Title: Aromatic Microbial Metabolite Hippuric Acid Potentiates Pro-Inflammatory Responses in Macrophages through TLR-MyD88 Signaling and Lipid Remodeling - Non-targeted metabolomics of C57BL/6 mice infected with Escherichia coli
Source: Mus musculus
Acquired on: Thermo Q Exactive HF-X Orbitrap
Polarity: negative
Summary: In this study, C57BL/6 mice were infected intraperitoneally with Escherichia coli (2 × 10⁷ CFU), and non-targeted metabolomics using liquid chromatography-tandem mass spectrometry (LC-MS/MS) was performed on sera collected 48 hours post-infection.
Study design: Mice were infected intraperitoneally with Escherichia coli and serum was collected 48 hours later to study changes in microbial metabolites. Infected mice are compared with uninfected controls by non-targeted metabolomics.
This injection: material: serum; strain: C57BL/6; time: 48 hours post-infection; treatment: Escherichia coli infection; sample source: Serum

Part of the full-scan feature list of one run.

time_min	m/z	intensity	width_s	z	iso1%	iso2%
2.78	436.2836	1.9e5	15	-	-	-
2.80	494.3257	3.1e6	11	1	26	-
2.80	146.0279	2.3e6	4	-	-	-
2.80	377.1971	2.1e6	10	-	-	-
2.80	178.0507	1.8e6	3	-	-	-
2.80	464.2783	1.7e6	11	1	29	-
2.80	478.2941	1.1e6	15	1	23	-
2.80	452.2786	8.8e5	13	-	-	-
2.80	405.2649	8.2e5	11	-	-	-
2.80	520.3414	6.7e5	12	-	-	-
2.80	498.2630	5.4e5	11	-	-	-
2.80	233.0125	5.2e5	4	-	-	-
2.80	602.3109	4.6e5	17	-	-	-
2.80	407.2207	4.5e5	7	-	-	-
2.80	570.3421	4.4e5	12	-	-	-
2.80	173.9972	4.4e5	11	-	-	-
2.80	347.2229	4.1e5	29	-	-	-
2.80	419.2570	4.1e5	25	-	-	-
2.80	171.0662	4.0e5	27	-	-	-
2.80	159.1026	3.9e5	15	-	-	-
2.80	127.0400	3.3e5	17	-	-	-
2.80	179.0115	3.3e5	21	-	-	-
2.80	578.3103	3.1e5	29	-	-	-
2.80	127.0512	2.9e5	7	-	-	-
2.82	142.0506	3.4e6	6	-	-	-
2.82	177.0227	3.0e6	6	-	-	-
2.82	415.1976	3.0e6	6	1	21	-
2.82	125.0545	3.0e6	4	-	-	-
2.82	358.1695	1.9e6	4	-	-	-
2.82	78.9590	1.1e6	19	-	-	-
2.82	313.1195	1.0e6	7	-	-	-
2.82	152.9958	9.8e5	16	-	-	-
2.82	254.0725	8.6e5	3	-	-	-
2.82	216.1241	7.9e5	9	-	-	-
2.82	468.2496	7.5e5	15	1	32	-
2.82	554.3107	7.0e5	12	-	-	-
2.82	234.0806	6.7e5	4	-	-	-
2.82	277.1445	6.6e5	6	-	-	-
2.82	99.0451	6.1e5	21	-	-	-
2.82	492.3099	5.9e5	18	-	-	-
2.82	159.0662	4.9e5	11	-	-	-
2.82	131.0349	4.6e5	6	-	-	-
2.82	349.2386	4.5e5	32	-	-	-
2.82	170.0822	4.3e5	17	-	-	-
2.82	157.0505	3.8e5	16	-	-	-
2.82	143.0712	3.7e5	31	-	-	-
2.84	128.0842	4.2e6	6	-	-	-
2.84	145.0699	3.9e6	4	-	-	-
2.84	537.2347	3.7e6	4	1	24	-
2.84	295.1187	3.1e6	3	-	-	-
2.84	230.1034	3.0e6	4	-	-	-
2.84	208.0615	2.7e6	4	-	-	-
2.84	129.0192	2.5e6	9	-	-	-
2.84	202.1086	2.4e6	6	1	9	-
2.84	537.0273	2.2e6	4	-	-	-
2.84	165.5731	2.2e6	3	-	-	-
2.84	255.0804	2.1e6	4	-	-	-
2.84	267.1238	2.1e6	4	-	-	-
2.84	144.0454	2.1e6	4	-	-	-
2.84	264.1370	2.0e6	4	-	-	-
2.84	525.2711	1.9e6	4	-	-	-
2.84	441.2130	1.9e6	3	-	-	-
2.84	379.2128	1.8e6	6	-	-	-
2.84	178.5810	1.8e6	4	-	-	-
2.84	125.0243	1.7e6	4	-	-	-
2.84	530.2800	1.6e6	4	-	-	-
2.84	101.0243	1.6e6	11	-	-	-
2.84	194.0492	1.4e6	4	-	-	-
2.84	74.0248	1.4e6	3	-	-	-
2.84	197.0312	1.4e6	6	-	-	-
2.84	214.1086	1.3e6	6	-	-	-
2.84	243.1602	1.3e6	3	-	-	-
2.84	273.1708	1.1e6	4	-	-	-
2.84	152.0716	1.1e6	6	-	-	-
2.84	143.0349	1.1e6	4	-	-	-
2.84	349.2020	1.1e6	6	-	-	-
2.84	469.1008	9.8e5	6	-	-	-
2.84	162.0229	9.3e5	4	-	-	-
2.84	361.2022	9.0e5	6	-	-	-
2.84	480.1097	8.9e5	6	-	-	-
2.84	167.0712	8.8e5	3	-	-	-
2.84	215.0926	8.7e5	4	-	-	-
2.84	539.2505	8.7e5	4	-	-	-
2.84	296.6170	8.6e5	3	-	-	-
2.84	447.2062	8.5e5	4	-	-	-
2.84	542.0228	8.0e5	4	-	-	-
2.84	111.0199	7.9e5	8	-	-	-
2.84	154.0257	7.3e5	6	-	-	-
2.84	139.0775	7.2e5	9	-	-	-
2.84	523.2550	7.1e5	3	-	-	-
2.84	367.2490	7.1e5	6	-	-	-
2.84	583.3129	7.1e5	4	-	-	-
2.84	150.0560	7.0e5	4	-	-	-
2.84	173.0819	6.6e5	6	-	-	-
2.84	323.1141	6.6e5	3	-	-	-
2.84	99.0087	6.4e5	8	-	-	-
2.84	521.2397	6.1e5	8	-	-	-
2.84	423.2754	6.1e5	3	-	-	-
2.84	145.0869	5.1e5	3	-	-	-
2.84	258.1346	5.1e5	6	-	-	-
